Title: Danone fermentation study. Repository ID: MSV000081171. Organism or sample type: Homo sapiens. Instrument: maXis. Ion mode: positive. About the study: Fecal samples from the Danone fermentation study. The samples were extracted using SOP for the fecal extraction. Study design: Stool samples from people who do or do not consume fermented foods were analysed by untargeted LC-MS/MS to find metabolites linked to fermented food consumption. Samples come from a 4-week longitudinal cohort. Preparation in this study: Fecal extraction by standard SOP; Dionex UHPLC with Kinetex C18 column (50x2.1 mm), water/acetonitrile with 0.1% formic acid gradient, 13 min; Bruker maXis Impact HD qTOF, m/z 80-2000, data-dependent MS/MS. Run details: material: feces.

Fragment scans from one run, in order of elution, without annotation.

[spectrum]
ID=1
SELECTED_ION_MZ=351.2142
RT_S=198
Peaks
101.0589  71
119.0875  81
137.0945  71
140.0726  142
161.9910  76
189.1195  63
191.0584  123
206.1216  73
217.0769  79
223.0715  81
229.1108  100
235.0913  76
247.0911  76
258.0533  87
262.0746  63
289.0298  81
305.7465  68
307.1470  123
333.2116  89
349.1570  100
349.2019  328
351.2099  999

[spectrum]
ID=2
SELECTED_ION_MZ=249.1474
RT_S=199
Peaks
105.0320  46
131.0556  59
166.8462  63
167.0727  35
178.0652  39
181.0896  48
189.0887  50
195.9290  35
202.0881  31
206.0631  33
207.1347  29
213.1192  48
215.0213  63
225.0405  52
227.1083  52
237.0549  40
240.0202  29
247.1801  31
249.1468  999

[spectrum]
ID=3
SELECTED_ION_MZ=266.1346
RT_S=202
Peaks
85.0701  437
91.0560  354
105.0362  500
133.0628  500
141.0896  500
163.0722  416
176.0810  500
178.9966  458
192.1031  437
195.9670  583
200.1156  583
205.0834  375
206.1117  458
209.0434  458
210.1160  500
215.0194  437
232.9966  437
235.0020  437
245.1258  458
247.0686  354
248.1591  500
256.9183  999

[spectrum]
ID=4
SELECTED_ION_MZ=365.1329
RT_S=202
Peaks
89.0602  15
139.0383  18
149.0246  17
149.0618  18
160.0867  15
179.0707  15
192.1013  19
204.0686  16
211.0985  16
215.0106  15
243.0971  15
257.1228  19
265.1388  22
305.1342  21
309.1271  15
324.8977  16
347.1809  17
351.1376  22
363.1379  25
363.1809  77
363.2121  104
365.1363  999

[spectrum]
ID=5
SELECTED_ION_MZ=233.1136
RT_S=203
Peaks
95.0127  908
95.0493  545
99.0443  727
105.0339  727
109.0186  757
125.0067  848
125.0988  606
147.0110  999
149.0072  606
149.0943  908
149.1276  636
151.0525  999
163.0291  696
181.0270  636
192.0894  818
201.0618  757
209.0626  908
214.0929  666
216.0580  666
225.0278  545
226.9658  575
229.0777  818

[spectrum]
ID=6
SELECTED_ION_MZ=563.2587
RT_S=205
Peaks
80.0544  52
89.0593  44
137.0980  72
199.1245  51
217.1228  58
243.1484  57
249.1419  299
250.1452  75
251.1603  46
259.1355  52
303.0343  45
312.1979  45
321.1041  58
335.1830  48
337.0591  55
337.1057  999
338.1058  128
389.1896  71
438.1751  48
448.2295  65
468.7020  55
523.2159  45

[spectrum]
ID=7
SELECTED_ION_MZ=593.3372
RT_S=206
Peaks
180.1009  74
233.1093  58
279.1609  68
313.0519  64
335.0829  66
337.1088  137
343.1644  72
345.1799  396
365.1510  64
369.1605  64
371.1665  58
372.6667  72
396.2376  90
406.1450  72
468.2501  430
469.2465  179
470.2693  175
542.0240  56
566.0138  56
590.3979  56
591.3333  163
593.3313  999

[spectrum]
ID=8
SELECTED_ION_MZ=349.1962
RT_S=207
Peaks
121.0469  85
126.0922  58
179.1168  53
186.1214  58
196.9293  72
215.0255  104
225.1030  62
235.0997  62
248.0542  72
254.0907  53
260.1302  65
260.9977  55
272.1058  60
277.2014  67
291.1596  65
293.2003  65
301.1122  81
317.1254  60
320.1499  58
326.1694  60
344.9279  58
349.1982  999

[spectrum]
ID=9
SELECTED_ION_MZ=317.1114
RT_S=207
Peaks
98.9793  22
105.0132  33
105.0326  140
107.0481  26
135.1165  38
149.0594  999
150.0608  124
182.9886  22
202.1051  22
229.0839  22
249.0167  24
263.1674  32
273.0887  20

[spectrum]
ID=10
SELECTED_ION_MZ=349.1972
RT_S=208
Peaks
76.9131  52
109.0234  77
112.9983  53
141.1241  44
154.9074  56
167.1064  45
173.0277  52
183.1048  44
185.1191  45
188.9245  45
211.2024  61
216.0206  44
222.9485  58
246.0734  45
280.1167  55
287.1014  84
304.1131  47
317.1214  55
320.1731  52
333.2158  44
347.1811  94
349.1973  999

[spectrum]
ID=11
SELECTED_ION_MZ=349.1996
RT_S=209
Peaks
97.0647  51
99.1200  73
100.9289  80
153.0582  67
165.0549  65
166.0712  51
179.0091  55
179.1039  49
186.9937  43
191.0627  65
205.1985  49
228.9564  45
251.0945  84
270.0986  59
281.0823  57
283.0814  45
289.1232  47
297.2225  55
321.1212  51
330.2200  45
347.1847  230
349.1971  999

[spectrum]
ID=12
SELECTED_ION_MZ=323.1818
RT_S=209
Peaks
97.0988  55
111.0450  53
112.0361  50
151.1113  39
165.0883  45
167.0713  50
206.0701  100
206.1297  43
207.0457  142
209.1591  66
212.1093  45
226.1066  46
247.0849  55
248.1607  39
249.1373  41
253.0365  43
263.1396  41
278.1431  53
286.9574  68
315.0926  50
318.1860  45
323.1825  999

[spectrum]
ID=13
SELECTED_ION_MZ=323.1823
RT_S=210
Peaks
110.0651  74
137.0954  87
139.0750  61
149.0443  63
157.0890  85
161.0852  61
171.0343  85
183.0404  77
183.0661  71
222.0947  92
238.0703  92
249.1491  264
250.1039  132
263.1206  58
283.0808  66
301.7532  63
305.1556  95
312.1478  111
321.1213  95
321.1373  108
321.1662  69
323.1811  999

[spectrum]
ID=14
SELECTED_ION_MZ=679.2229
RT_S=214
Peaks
94.9436  34
151.0483  43
162.8696  45
252.1415  44
315.0972  40
333.1646  49
335.1823  65
337.1057  652
338.1098  85
343.1083  38
354.0792  54
363.1778  36
365.1353  999
366.1367  192
367.1714  38
367.2080  93
369.1982  48
370.7388  38
446.9781  40
455.1451  46
524.6942  38
533.2017  45

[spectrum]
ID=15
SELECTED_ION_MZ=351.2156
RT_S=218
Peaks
79.0517  24
123.0398  35
149.0558  17
149.1002  20
180.0656  21
183.0733  20
190.1218  23
193.0981  19
197.1302  17
215.0220  24
229.0760  29
248.1499  22
264.1619  16
291.1212  15
312.0882  17
316.9232  18
327.1436  16
333.2133  22
339.1153  18
349.1615  18
349.2002  119
351.2134  999

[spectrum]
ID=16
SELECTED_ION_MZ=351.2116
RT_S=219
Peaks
105.0326  43
123.0831  20
138.0560  21
151.0752  20
155.1063  20
164.1297  21
190.0656  24
199.0907  20
200.0964  20
208.9457  26
211.1324  41
236.9363  24
305.1785  23
329.3060  20
333.1975  32
334.2023  46
335.1565  20
335.2479  32
349.1044  50
349.1563  41
349.2008  154
351.2104  999

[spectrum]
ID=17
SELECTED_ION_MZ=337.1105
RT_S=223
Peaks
83.0866  52
113.0357  45
137.1771  47
145.1042  55
159.1183  85
160.0529  47
165.0849  43
183.1443  45
189.1264  47
197.0056  62
214.0925  43
222.9305  55
232.0456  54
237.0194  47
276.1560  48
310.9942  50
315.1441  48
334.1318  45
335.1819  999

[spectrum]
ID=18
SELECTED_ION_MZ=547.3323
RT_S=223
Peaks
106.0305  50
121.0916  54
131.0523  52
132.0832  50
158.0995  58
233.0790  172
251.1618  79
258.1501  52
283.0341  52
285.1885  54
297.1612  54
298.1641  107
326.1800  55
329.1707  52
337.1031  999
338.1023  232
384.8696  57
438.9457  63
443.1188  55
544.3077  60
545.1387  75
547.3294  164

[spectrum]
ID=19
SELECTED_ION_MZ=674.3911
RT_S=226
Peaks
126.0942  35
257.1270  129
286.1826  26
305.1988  26
312.7423  26
331.1409  33
337.1058  134
341.2224  27
342.9369  24
343.1686  57
365.1360  134
373.8492  27
406.2140  35
423.2102  52
424.2216  238
425.2325  68
435.0938  33
462.2039  32
469.2214  34
549.3068  241
550.3088  78
674.3914  999

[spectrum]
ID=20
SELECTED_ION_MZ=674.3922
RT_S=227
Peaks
121.1474  31
131.0057  25
257.1271  49
290.1443  33
291.1629  28
337.1047  143
343.1586  43
344.1780  39
364.2077  28
365.1383  140
422.1981  25
423.2156  62
424.2256  107
425.2244  60
445.2480  22
549.3093  245
550.3142  81
565.2079  24
599.5543  22
628.0049  26
671.3553  24
674.3907  999

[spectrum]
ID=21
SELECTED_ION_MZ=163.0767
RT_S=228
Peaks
105.0331  635
107.0492  83
117.0412  85
119.9674  50
131.0461  58
139.9806  70
160.0559  80
163.0749  999

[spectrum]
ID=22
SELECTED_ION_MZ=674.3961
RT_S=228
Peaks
153.0879  77
272.9253  89
296.0592  82
313.1552  84
323.2315  77
335.1849  87
337.0737  210
337.1023  309
351.1419  79
359.1889  87
360.0730  114
365.1385  287
378.9742  82
383.0618  77
388.0764  77
424.2194  398
464.3424  79
549.3094  314
550.2972  190
553.7875  77
652.3585  89
674.3936  999

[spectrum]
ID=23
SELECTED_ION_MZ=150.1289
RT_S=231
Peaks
83.0864  36
105.0334  504
106.0354  41
108.0867  29
121.0859  49
127.0079  31
135.1066  360
150.1275  999

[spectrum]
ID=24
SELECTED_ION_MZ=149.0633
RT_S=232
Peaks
105.0328  999
107.0863  50
131.0618  46
134.0274  62
135.1043  200

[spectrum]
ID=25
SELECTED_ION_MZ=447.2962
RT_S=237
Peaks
101.0612  52
130.0878  36
173.1135  39
177.0117  39
190.0952  40
197.0066  39
216.0325  40
227.1153  40
261.1068  77
262.1105  48
276.1162  36
297.0940  37
299.3337  41
305.1728  40
309.1859  50
331.8074  50
357.2691  43
361.0103  39
397.1663  45
401.8834  37
445.2500  49
447.2917  999

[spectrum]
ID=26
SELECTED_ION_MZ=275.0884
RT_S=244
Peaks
105.0320  52
131.0730  58
145.0303  78
163.2112  72
168.9211  46
178.1205  70
185.0807  61
199.1475  122
208.8678  61
218.0815  55
232.1034  93
233.0951  84
234.1237  72
237.0516  75
243.1200  125
254.2453  67
258.1293  61
263.1413  104
273.1042  75
275.0912  999

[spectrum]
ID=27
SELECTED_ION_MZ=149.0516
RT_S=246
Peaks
78.0412  100
105.0329  999
106.0360  117
133.0528  128
135.1036  300
136.0367  178

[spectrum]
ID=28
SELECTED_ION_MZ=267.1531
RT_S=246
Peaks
81.0694  47
90.8786  41
97.0650  45
106.0329  35
142.9608  51
147.0424  53
166.0746  35
179.0014  47
184.9562  57
190.0898  43
192.0269  37
196.9753  33
209.0527  51
215.0251  49
233.0344  35
233.1859  43
238.1387  57
249.0314  33
249.1919  43
251.1611  33
265.1596  43
267.1555  999

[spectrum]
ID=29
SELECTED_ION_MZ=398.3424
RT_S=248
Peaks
79.0589  60
96.0878  56
97.1029  67
99.0382  82
109.0607  71
149.0617  45
175.0401  82
180.9556  58
189.1160  47
209.1483  52
215.0571  52
227.1281  93
245.1176  50
260.0566  47
265.1892  52
294.1711  54
299.1395  78
333.1558  50
337.0951  123
390.0871  54
396.2428  78
398.3443  999

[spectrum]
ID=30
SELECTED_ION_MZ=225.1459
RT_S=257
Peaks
91.0518  92
95.0862  63
99.0414  66
105.0341  123
107.0853  72
109.1006  72
139.1142  169
169.0848  83
173.1326  63
179.9718  77
181.0438  66
182.9821  69
197.0137  109
203.1204  80
207.1039  69
207.1342  75
208.0299  83
211.1077  72
212.0160  109
212.9841  89
223.0579  63
225.1440  999

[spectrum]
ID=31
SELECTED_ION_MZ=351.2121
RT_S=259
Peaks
105.0684  55
145.1013  102
149.0609  45
151.0956  41
159.9900  47
186.9894  41
189.0754  47
200.0735  49
205.1265  61
222.9801  57
235.1309  43
248.0309  43
256.9069  57
257.0879  57
263.0459  53
301.1051  45
307.1397  51
332.1429  65
348.3928  59
348.4296  45
349.2066  132
351.2133  999

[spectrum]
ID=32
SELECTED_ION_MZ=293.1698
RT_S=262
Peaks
81.0729  170
91.0495  81
92.9944  87
93.0346  90
93.0664  228
95.0884  101
118.9227  92
123.0422  329
144.0694  81
149.0617  98
163.0851  95
165.0873  124
181.0863  87
183.0975  124
215.1442  84
232.0955  104
235.1327  188
242.2902  113
250.9275  81
251.0756  104
291.1474  176
293.1712  999

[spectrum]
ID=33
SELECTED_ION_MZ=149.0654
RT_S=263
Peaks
79.0558  150
105.0325  999
105.9621  101
135.1067  898

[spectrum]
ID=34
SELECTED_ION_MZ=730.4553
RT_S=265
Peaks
133.0881  59
197.1071  61
221.1167  63
244.0581  72
249.0745  56
281.1477  61
312.1862  75
313.1841  84
337.0993  122
397.1785  61
418.1622  63
420.2424  59
436.2255  56
438.2682  81
479.2732  194
480.2866  176
541.1109  70
560.3403  59
605.3293  75
605.3729  246
606.3784  255
730.4481  999

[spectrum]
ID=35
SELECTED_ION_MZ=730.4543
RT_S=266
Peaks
128.9461  33
225.1349  48
313.1950  86
343.1751  33
344.1555  32
359.2268  30
382.1842  31
406.2427  44
415.2282  36
424.2282  44
467.1246  33
480.2064  34
480.2829  200
481.2845  58
490.9965  37
499.0284  35
605.3694  247
606.3660  48
607.4485  29
727.3689  31
728.4458  40
730.4573  999

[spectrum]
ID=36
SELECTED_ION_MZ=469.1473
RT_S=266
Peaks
100.0468  20
111.0422  25
111.0841  25
129.0498  21
159.0795  18
184.0753  30
194.1301  20
202.9752  20
218.1609  19
219.9422  24
253.1473  22
277.0745  19
277.2062  20
280.9976  35
290.9651  18
293.1987  20
381.0898  25
441.6588  20
464.4014  20
467.2654  34
467.4575  21
469.1470  999

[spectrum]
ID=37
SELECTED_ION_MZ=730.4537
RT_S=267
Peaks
94.1035  92
179.0354  77
246.9850  74
278.1755  103
313.1908  270
337.1016  77
390.2265  85
417.2505  87
418.9824  126
480.2866  144
486.2218  77
507.3010  74
533.7017  85
539.0496  87
554.6882  74
581.2689  92
605.3146  77
605.3610  303
609.3306  77
617.9827  82
673.6883  100
730.4554  999

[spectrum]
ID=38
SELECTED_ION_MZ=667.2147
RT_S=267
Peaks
132.9899  40
140.0825  43
197.1252  41
213.9967  54
247.1310  51
267.0709  57
315.2127  44
337.0035  47
337.1032  637
338.1067  84
353.0990  999
353.2281  59
354.1048  120
372.1467  57
497.2943  55
509.2522  41
521.1547  47
539.2138  47
551.9761  49
564.2856  43
604.1323  52
606.5926  54

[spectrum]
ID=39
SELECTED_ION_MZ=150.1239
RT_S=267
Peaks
105.0329  999
106.0379  160
107.0875  166
122.0158  154
122.0967  130
127.0009  130
133.0653  166
134.1036  207
135.1026  538
144.8901  177

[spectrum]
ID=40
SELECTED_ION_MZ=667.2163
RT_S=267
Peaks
105.0273  71
164.9735  54
207.1395  52
318.9012  54
319.2017  75
334.1278  56
337.1033  758
338.1022  73
349.1983  71
353.0551  106
353.0980  999
354.1023  245
355.0278  56
365.0984  52
381.0790  73
407.0435  58
411.1277  60
414.0662  52
624.7845  71
624.9914  79
629.1100  93
647.3891  64

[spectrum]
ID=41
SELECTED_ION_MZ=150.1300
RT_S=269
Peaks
79.0570  32
80.0516  17
105.0348  158
134.0942  14
135.1032  111
150.1276  999

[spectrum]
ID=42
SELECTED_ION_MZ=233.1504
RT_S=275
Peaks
89.0587  76
97.1006  76
105.0332  178
136.9331  92
154.9387  56
170.9863  72
176.1128  86
177.0064  69
188.0231  53
218.0241  76
233.1488  999

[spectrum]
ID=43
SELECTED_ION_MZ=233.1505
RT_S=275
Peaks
105.0341  61
105.0576  78
111.9260  58
130.9943  61
136.9302  84
175.0242  61
197.0148  61
211.2310  139
214.1797  53
233.1515  999

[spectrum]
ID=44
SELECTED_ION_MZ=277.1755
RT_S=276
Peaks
81.0730  54
136.9316  31
149.1340  37
154.0489  49
170.1246  66
175.1201  68
178.0979  31
180.0499  33
182.0191  45
186.0158  64
199.0603  45
217.0716  35
229.9298  35
231.1508  33
233.0175  43
233.1384  51
235.0911  41
249.0951  54
257.2650  64
275.2331  33
275.2801  233
277.1791  999

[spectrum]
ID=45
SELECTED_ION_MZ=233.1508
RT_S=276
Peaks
93.0684  675
94.0720  729
115.0083  648
120.9412  459
121.0997  729
123.0407  486
170.9539  432
176.0704  486
201.0005  459
205.1249  702
211.1117  999
217.1276  783

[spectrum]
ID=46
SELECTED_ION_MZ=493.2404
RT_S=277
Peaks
123.0783  107
137.0932  81
151.0340  66
171.1097  63
174.0134  81
199.0895  63
207.0320  63
213.1112  75
215.0327  81
232.1011  72
239.0914  66
246.8227  63
248.8959  66
261.1021  69
354.0963  60
361.2087  72
365.1352  75
418.1339  63
430.2577  75
434.0327  104
455.3531  135
493.2359  999

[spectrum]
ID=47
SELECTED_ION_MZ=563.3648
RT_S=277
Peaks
125.1004  671
161.0929  403
196.0971  447
220.9352  373
248.0841  388
267.1663  373
279.8813  567
297.1354  388
333.1642  388
333.2004  522
337.1117  999
344.9951  403
348.8050  492
373.2197  537
387.1601  597
419.0359  418
423.5002  716
451.9637  418
487.2902  447
517.2830  522
560.2142  388
561.3542  836

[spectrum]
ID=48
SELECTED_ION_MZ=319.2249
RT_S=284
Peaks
85.1011  28
137.0939  28
141.0555  35
151.0644  56
153.0538  38
163.0587  25
171.0742  29
181.0451  31
181.1174  27
193.1218  23
243.0929  41
259.0565  28
259.0901  25
261.0693  28
262.1104  28
276.1337  29
281.2628  37
289.1548  27
317.1452  35
317.1772  30
317.2074  36
319.2221  999

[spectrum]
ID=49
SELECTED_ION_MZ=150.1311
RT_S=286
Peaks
93.0737  154
95.0424  154
105.0315  679
120.0826  132
132.0487  110
135.1045  999
136.1098  110

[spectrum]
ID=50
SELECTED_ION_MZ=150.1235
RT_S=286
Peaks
105.0349  82
134.0967  72
135.0695  15
135.1046  115
150.1274  999

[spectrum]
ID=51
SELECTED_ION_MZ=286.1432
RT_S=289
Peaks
86.1000  73
112.0738  40
115.0494  46
116.0622  29
134.0916  24
143.0528  26
150.0944  32
155.0583  29
158.9933  23
167.1120  46
171.0460  130
172.9869  46
201.0550  368
202.0587  59
207.1382  24
234.0703  41
240.9123  31
244.9955  27
261.9077  54
267.1994  36
269.1845  37
286.1461  999

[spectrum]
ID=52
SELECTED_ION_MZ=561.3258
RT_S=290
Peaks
117.0897  300
125.0593  389
157.0754  322
171.1077  566
225.2069  389
227.1259  477
233.0797  433
249.1497  300
304.1475  300
337.1038  810
341.1699  400
355.2111  455
358.2496  333
373.2223  522
397.2242  322
463.2075  389
503.3091  433
516.8621  400
522.2715  344
543.3087  721
559.3220  422
561.3306  999

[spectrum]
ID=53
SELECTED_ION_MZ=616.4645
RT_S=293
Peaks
93.0663  241
98.1089  308
117.0941  325
145.0982  225
146.0347  200
186.9555  200
203.1033  208
291.1263  250
303.1717  333
331.1936  291
337.1025  899
346.8576  216
357.1929  441
382.3511  216
490.3422  241
507.1825  225
513.1379  216
539.8997  208
561.2678  208
599.4406  316
612.9520  241
616.4583  999

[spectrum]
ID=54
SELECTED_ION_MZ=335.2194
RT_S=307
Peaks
85.0296  14
107.0896  18
149.0583  40
150.0631  24
153.1323  20
184.0712  15
203.1426  19
212.0842  18
235.0948  13
238.1297  18
250.9353  17
263.0939  29
271.1473  15
284.0771  14
297.2444  16
308.1638  14
314.1761  18
320.1062  15
326.1529  20
333.1508  21
333.2027  50
335.2199  999

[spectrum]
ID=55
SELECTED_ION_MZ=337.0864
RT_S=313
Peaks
105.0705  69
133.9848  65
160.0411  54
161.8183  63
166.1513  81
177.1640  54
179.0662  74
180.9655  63
195.0629  76
218.1338  58
221.1160  56
223.1322  52
230.0711  63
232.1370  56
237.7767  83
245.1015  56
285.0553  58
290.0048  60
328.1338  65
333.8205  65
335.1834  182
335.2153  999

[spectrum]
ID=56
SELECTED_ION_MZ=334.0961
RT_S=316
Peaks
105.0331  140
149.0593  999
150.0632  147
197.0120  34
215.0218  50
334.0964  270

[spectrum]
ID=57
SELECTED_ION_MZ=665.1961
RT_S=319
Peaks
94.9273  32
120.9846  44
166.0574  29
179.1030  39
198.0084  29
227.1171  34
235.2069  45
263.1251  30
330.1602  33
337.1040  999
338.1036  119
347.1759  30
349.2053  72
353.0774  180
354.0809  83
355.2138  36
362.2167  35
539.0240  29
547.5137  29
549.0569  33
625.0409  34
663.3881  36

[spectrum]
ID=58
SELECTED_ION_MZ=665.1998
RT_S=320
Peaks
109.0964  107
188.0397  94
275.1718  238
337.1046  999
338.1098  194
351.2115  101
352.2281  151
353.0828  396
365.0227  94
365.1268  87
373.2236  409
374.2262  319
391.0887  87
391.2255  87
402.9939  111
409.1682  94
410.2253  121
626.0110  87
629.2612  87
629.6331  87
647.4048  87
663.4101  164

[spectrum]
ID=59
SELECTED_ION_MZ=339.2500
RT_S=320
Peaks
337.1039  999
339.2500  115

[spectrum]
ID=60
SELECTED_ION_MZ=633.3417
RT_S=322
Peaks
164.9195  54
186.9129  48
194.9368  52
248.8789  66
263.1245  50
271.1631  54
301.0564  56
319.1879  56
319.2301  155
321.1908  100
337.1042  999
338.1085  536
399.0800  64
422.3812  165
428.8983  56
437.1981  76
480.2844  60
480.8062  64
519.3269  50
535.2693  50
612.3478  50
619.2812  58

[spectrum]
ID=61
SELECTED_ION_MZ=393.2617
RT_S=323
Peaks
81.0706  73
84.9605  85
127.1059  54
140.0666  54
164.9261  54
203.1860  97
209.1217  73
235.1267  67
240.2745  61
243.0068  73
246.0831  103
257.1681  61
264.1675  79
283.1650  67
285.0595  61
293.8947  88
309.1794  58
356.9625  70
370.6752  85
378.2134  79
391.2636  109
393.2593  999

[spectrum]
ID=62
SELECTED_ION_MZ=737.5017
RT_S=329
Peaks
120.0800  35
135.1210  30
143.0898  32
215.1001  41
226.9599  41
277.1485  30
279.1419  32
357.2611  37
361.2320  59
370.3474  42
379.7126  36
409.0155  35
465.1461  35
504.2850  34
505.3531  34
549.3276  36
571.2866  34
683.4406  32
711.6821  38
720.4777  46
727.3484  36
737.5021  999

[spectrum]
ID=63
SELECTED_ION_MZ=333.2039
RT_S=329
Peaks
95.0490  54
105.0356  43
113.0594  62
121.0796  59
138.0534  78
143.0855  59
149.0579  999
150.0621  70
217.1177  59
231.1036  72
245.1382  64
281.2427  64
311.0592  70
315.1875  67
331.1487  62
331.1951  209
333.2019  611
